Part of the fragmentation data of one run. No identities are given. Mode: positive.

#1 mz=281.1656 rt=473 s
#mass/charge	Int. [%]
121.0284	3
122.0293	4
123.0364	2
149.0226	57
150.0263	66
151.0274	100
205.0863	5
206.0871	9
207.0918	20
281.1651	28

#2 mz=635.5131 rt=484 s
#mass/charge	Int. [%]
59.0615	14
165.0878	9
369.3544	15
427.3549	14
427.3795	11
428.3678	70
431.3536	34
487.4186	77
488.4245	100
489.4032	14
503.4079	32
545.4719	24
546.4822	39
618.4316	15

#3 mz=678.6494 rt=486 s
#mass/charge	Int. [%]
59.0624	8
88.1127	2
133.0854	1
369.3559	1
559.1790	1
580.5398	19
602.5716	1
617.1818	1
618.1855	17
661.4351	3
661.4561	3
661.4807	1
676.4829	1
678.6483	100

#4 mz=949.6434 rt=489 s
#mass/charge	Int. [%]
199.0738	2
219.1729	15
255.1372	6
311.2001	6
367.2607	1
602.3249	1
658.3824	1
670.5903	1
764.4232	5
820.4871	9
876.5568	15
889.6191	1
932.6153	15
949.6447	100

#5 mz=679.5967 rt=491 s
#mass/charge	Int. [%]
59.0622	50
262.2502	7
369.3527	8
383.3395	4
581.5363	20
602.6033	6
603.5759	5
603.5934	4
618.1605	8
619.1820	32
662.4412	8
662.4603	4
663.4619	4
679.5891	100

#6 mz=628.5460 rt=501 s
#mass/charge	Int. [%]
183.1692	1
259.1378	2
309.2384	2
309.2771	3
327.2566	3
350.3401	2
355.2844	17
383.3160	24
411.3468	29
439.3815	12
467.4053	23
495.4394	5
523.4812	6
628.5476	100

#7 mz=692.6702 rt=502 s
#mass/charge	Int. [%]
301.1407	30
302.1459	20
413.2664	69
414.2704	100

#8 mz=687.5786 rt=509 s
#mass/charge	Int. [%]
149.0223	6
150.0260	2
167.0323	1
205.0869	1
279.1589	5
280.1622	4
301.2162	1
319.2257	4
369.3518	14
391.2849	12
392.2887	16
669.5729	1
685.4045	1
687.5826	100

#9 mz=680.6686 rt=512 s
#mass/charge	Int. [%]
59.0625	11
369.3533	1
439.2063	2
495.2677	7
551.3281	8
604.6004	3
607.3925	13
663.4550	50
680.6683	100

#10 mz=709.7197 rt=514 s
#mass/charge	Int. [%]
88.1122	19
264.2667	2
430.2411	1
594.5074	2
594.5729	1
604.5999	9
613.9001	1
622.6192	10
664.4892	1
691.5615	2
692.4777	1
692.5064	1
703.5581	2
709.7175	100

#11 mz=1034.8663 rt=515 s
#mass/charge	Int. [%]
282.2789	2
283.2859	3
413.2605	11
614.5459	3
644.5966	100
1016.8428	3
1017.8027	12
1017.8351	3
1017.8665	2

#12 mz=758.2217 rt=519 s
#mass/charge	Int. [%]
147.0647	1
184.0730	8
207.0331	1
221.0837	3
281.0524	11
326.9650	1
341.0189	5
355.0701	4
415.0382	4
429.0887	7
503.1085	10
758.2250	100

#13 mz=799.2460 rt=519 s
#mass/charge	Int. [%]
59.0619	6
149.0227	9
167.0345	2
184.0717	3
279.1600	4
280.1592	1
391.2824	25
392.2904	24
737.4382	3
737.4663	2
739.4382	2
761.4370	1
781.5889	2
799.2493	100

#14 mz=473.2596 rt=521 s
#mass/charge	Int. [%]
59.0614	15
88.1099	3
195.0363	2
301.1426	8
308.9706	1
378.9228	3
407.3108	3
413.2450	4
413.2652	10
414.2505	2
414.2759	8
429.0275	1
455.4646	1
473.2653	100

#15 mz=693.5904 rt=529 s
#mass/charge	Int. [%]
59.0633	4
301.1409	22
302.1461	26
303.1469	17
413.2644	43
414.2703	90
415.2737	84
579.5339	2
633.1797	6
635.5389	16
691.2402	2
693.5947	100

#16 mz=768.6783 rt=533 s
#mass/charge	Int. [%]
88.1126	2
184.0711	2
239.2337	1
282.2814	1
389.3030	1
467.3753	25
495.4045	18
579.5393	22
593.5679	1
627.5264	2
686.4482	1
709.5113	1
751.5318	1
768.6772	100

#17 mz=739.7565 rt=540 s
#mass/charge	Int. [%]
59.0623	2
88.1125	13
89.1139	3
265.2624	2
357.2124	2
385.3617	1
413.2669	1
616.6565	2
633.6467	3
634.6433	8
652.6387	4
695.5962	1
704.6084	3
739.7575	100

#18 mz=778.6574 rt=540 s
#mass/charge	Int. [%]
221.0464	12
237.0446	4
461.2949	3
473.3300	17
489.3322	3
491.3461	5
579.5353	3
617.1915	3
710.3663	3
725.6111	9
731.5808	4
743.6251	80
761.6306	14
778.6599	100

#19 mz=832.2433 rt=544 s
#mass/charge	Int. [%]
184.0705	1
221.0848	3
281.0511	5
341.0190	2
355.0703	18
369.3522	1
415.0378	2
429.0894	3
503.1072	3
577.1267	2
649.5243	1
773.5084	2
815.2198	1
832.2442	100

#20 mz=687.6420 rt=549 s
#mass/charge	Int. [%]
149.0222	7
150.0259	1
167.0324	2
205.0848	2
261.1502	1
279.1614	7
280.1617	5
369.3495	1
370.3579	1
383.3323	50
391.2868	15
392.2896	22
470.4263	1
687.6475	100

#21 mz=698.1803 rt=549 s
#mass/charge	Int. [%]
521.1454	10
594.1707	13
638.1584	100
656.1734	12
698.1794	67

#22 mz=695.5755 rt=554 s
#mass/charge	Int. [%]
327.2388	3
369.3514	22
579.5382	2
580.5397	100
695.5748	80

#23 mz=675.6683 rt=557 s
#mass/charge	Int. [%]
281.2847	3
360.3516	36
638.5903	4
640.6295	100
641.6906	6
642.0927	9
642.2887	12
642.4810	9
642.6711	5
642.8854	14
658.6413	8
675.6675	9

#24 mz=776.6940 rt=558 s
#mass/charge	Int. [%]
88.1126	10
118.0834	2
119.0267	9
360.3510	10
640.6262	100
675.6675	21
680.6310	4
716.4880	2
716.5834	2
759.7224	9

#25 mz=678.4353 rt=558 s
#mass/charge	Int. [%]
360.3519	3
361.3560	5
362.3576	7
363.3618	3
618.1827	3
641.6301	6
642.6359	13
643.6403	100
661.6502	2

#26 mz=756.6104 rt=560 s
#mass/charge	Int. [%]
184.0736	1
337.2407	15
355.2508	1
397.2884	1
397.3062	1
416.3172	1
636.5297	1
696.5904	29
696.6643	1
697.5921	1
756.6097	100

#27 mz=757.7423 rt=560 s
#mass/charge	Int. [%]
100.1122	16
184.0713	4
337.2444	23
338.2483	20
356.2647	2
367.2521	6
397.2924	2
398.3056	4
637.5544	3
696.5674	3
696.5996	3
696.6227	2
697.5899	95
757.7495	100

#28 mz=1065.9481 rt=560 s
#mass/charge	Int. [%]
149.0228	6
167.0355	3
261.1508	2
279.1589	3
360.3501	3
391.2847	100
408.3114	4
640.6281	74
658.6342	5
675.6640	36
1048.8684	7
1065.9491	24

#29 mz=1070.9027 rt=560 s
#mass/charge	Int. [%]
413.2669	79
663.4548	2
680.6227	89
1070.9020	100

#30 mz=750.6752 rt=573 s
#mass/charge	Int. [%]
88.1122	34
617.1736	2
617.1971	2
715.5920	3
750.6777	100

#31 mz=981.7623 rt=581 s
#mass/charge	Int. [%]
59.0625	2
221.0828	2
281.0538	4
355.0709	3
356.0721	2
428.3742	2
429.0905	5
430.0881	3
431.0929	2
503.1155	2
504.1138	2
505.1114	2
921.7043	2
981.7693	100

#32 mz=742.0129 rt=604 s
#mass/charge	Int. [%]
468.4137	1
576.8554	1
577.8504	26
659.9326	11
739.6331	1
742.0077	100

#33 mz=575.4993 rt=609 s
#mass/charge	Int. [%]
95.0851	1
149.0232	9
150.0266	3
205.0852	7
206.0912	4
247.2397	1
263.2419	1
265.2618	1
279.1609	14
280.1628	15
297.1882	1
575.5057	100

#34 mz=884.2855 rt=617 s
#mass/charge	Int. [%]
563.5030	20
575.5019	7
579.8256	21
580.8296	17
581.8318	7
585.4896	3
599.5026	3
611.5037	5
611.8781	12
612.8864	7
625.5194	3
866.8406	18
867.7498	5
884.2830	100

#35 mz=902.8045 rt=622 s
#mass/charge	Int. [%]
578.5156	4
579.5278	5
580.5316	5
581.5314	3
597.8627	17
598.8671	6
602.5145	3
603.5239	3
613.8943	8
614.8969	3
628.5268	3
629.5336	2
885.7723	6
902.7972	100

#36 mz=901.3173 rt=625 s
#mass/charge	Int. [%]
577.5165	20
578.5193	46
579.5271	58
580.5319	15
596.8604	8
601.5187	100
602.5225	73
603.5342	38
604.5396	30
626.5223	10
627.5267	20
883.7660	16
884.7726	25
901.3240	23

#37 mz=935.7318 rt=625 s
#mass/charge	Int. [%]
102.1282	2
828.6649	2
853.7285	100
929.7648	6
935.7414	84

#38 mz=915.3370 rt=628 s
#mass/charge	Int. [%]
609.8701	14
610.8739	70
611.8804	72
612.8868	58
613.8936	32
614.8973	5
912.4201	3
915.3362	100

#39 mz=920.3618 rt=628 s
#mass/charge	Int. [%]
612.8879	2
613.8931	28
614.8960	52
615.8989	55
616.9053	5
917.4103	2
920.3564	100

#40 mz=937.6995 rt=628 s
#mass/charge	Int. [%]
264.2692	9
265.2718	5
591.5380	9
592.5385	14
614.6255	5
615.6304	11
633.6365	2
638.5204	2
879.7415	58
919.8676	100
920.7856	5
937.6945	43

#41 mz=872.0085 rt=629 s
#mass/charge	Int. [%]
184.0773	27
259.2433	25
287.2770	10
369.3528	100
573.5119	10
715.6310	11
784.5910	66
854.7172	24

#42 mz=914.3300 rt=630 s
#mass/charge	Int. [%]
608.8614	6
609.8682	49
610.8754	52
611.8803	42
612.8873	27
613.8936	12
614.8927	2
911.4091	2
914.3286	100

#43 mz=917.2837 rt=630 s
#mass/charge	Int. [%]
610.8804	2
611.8823	26
612.8871	100
613.8937	80
614.8989	18
914.4233	4

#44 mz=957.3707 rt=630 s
#mass/charge	Int. [%]
59.0618	4
648.4988	1
652.5277	1
673.5173	1
674.4960	1
954.3282	1
957.3698	100

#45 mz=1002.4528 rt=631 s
#mass/charge	Int. [%]
102.1277	16
103.1315	1
627.5289	1
629.5606	2
655.5712	1
657.5720	1
675.5419	1
679.5886	1
703.5641	1
705.5757	1
920.2922	3
967.8022	1
985.8262	3
1002.4484	100

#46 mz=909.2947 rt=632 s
#mass/charge	Int. [%]
579.5289	1
603.8413	1
604.8427	8
605.8384	9
606.8475	13
607.8553	10
608.8644	7
609.8648	7
610.8716	5
611.8895	3
612.8847	1
891.7866	1
906.3892	2
909.2966	100

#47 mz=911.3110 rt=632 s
#mass/charge	Int. [%]
605.8425	1
606.8506	11
607.8530	13
608.8615	12
609.8723	11
610.8732	9
611.8818	6
611.9155	1
612.8855	3
613.8933	1
911.3116	100

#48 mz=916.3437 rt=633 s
#mass/charge	Int. [%]
610.8713	4
611.8813	40
612.8877	35
613.8939	14
614.8954	2
916.3435	100

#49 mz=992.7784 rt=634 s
#mass/charge	Int. [%]
59.0627	6
88.1137	4
149.0193	7
205.0860	10
279.1597	38
369.3538	92
647.5013	5
714.6201	100
907.7573	3
932.7551	11
932.7823	11
932.8024	7
934.7964	6
989.7009	3

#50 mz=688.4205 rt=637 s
#mass/charge	Int. [%]
109.0967	3
147.1211	2
161.1351	6
279.1513	4
309.2447	7
369.3536	100
507.4285	3
653.5570	4
671.4847	6
671.5495	4

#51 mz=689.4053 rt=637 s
#mass/charge	Int. [%]
147.1178	2
205.1904	2
243.2040	2
281.1579	3
369.3521	100
370.3586	35
591.5106	3
629.2640	4
672.4634	4

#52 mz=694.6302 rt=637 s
#mass/charge	Int. [%]
369.3531	8
370.3549	26
371.3575	44
372.3604	33
373.3643	9
579.5361	100
694.6296	34

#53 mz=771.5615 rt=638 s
#mass/charge	Int. [%]
147.1132	1
343.1964	43
369.3553	13
403.2199	2
771.5621	100

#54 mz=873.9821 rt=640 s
#mass/charge	Int. [%]
573.5045	39
574.4954	45
575.5066	49
576.5054	100
577.5249	20
600.5030	34
600.5253	47
601.5195	43
602.5381	30
603.5357	19
786.5944	32
786.6191	35
855.7709	23
873.9844	31

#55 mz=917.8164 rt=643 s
#mass/charge	Int. [%]
59.0616	20
590.5230	27
592.5639	8
603.5131	7
603.5317	11
603.5547	10
604.5416	48
612.8878	41
613.8932	100
617.5473	39
618.5502	81
630.5493	14
899.8857	20
900.7930	7

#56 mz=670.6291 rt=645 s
#mass/charge	Int. [%]
162.1362	3
216.1781	2
234.2270	2
244.2127	2
260.2483	2
369.3515	13
370.3536	58
371.1841	2
371.3576	100
372.3605	80
373.3670	22
670.6321	95

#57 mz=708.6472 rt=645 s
#mass/charge	Int. [%]
59.0630	15
60.0840	2
88.1081	4
369.3537	100
384.3843	10
385.3642	18
385.3949	6
386.3909	14
387.3636	3
593.4897	8
593.5132	4
593.5383	17
691.5215	7
708.6398	58

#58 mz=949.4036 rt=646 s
#mass/charge	Int. [%]
301.1401	10
577.5117	1
603.5433	2
604.5307	1
611.8979	1
612.8837	8
612.9106	4
613.8968	8
629.5640	1
643.9468	1
644.9413	27
645.9490	14
671.5856	2
949.4077	100

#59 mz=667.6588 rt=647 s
#mass/charge	Int. [%]
135.1166	3
147.1165	4
161.1324	4
175.1477	2
243.2113	3
244.2138	2
369.3523	83
370.3560	100

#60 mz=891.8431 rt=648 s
#mass/charge	Int. [%]
576.5122	9
577.5197	21
578.5234	43
590.5275	12
591.5303	56
592.5396	100
593.5577	6
594.5532	12
603.5361	18
604.5397	38
606.5541	9
617.5511	25
618.5540	59
874.7863	6

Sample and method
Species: Mus musculus
This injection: treatment: high-fat diet, diet reversed to control; time: 24 weeks of age; material: plasma; strain: C57BL/6
Data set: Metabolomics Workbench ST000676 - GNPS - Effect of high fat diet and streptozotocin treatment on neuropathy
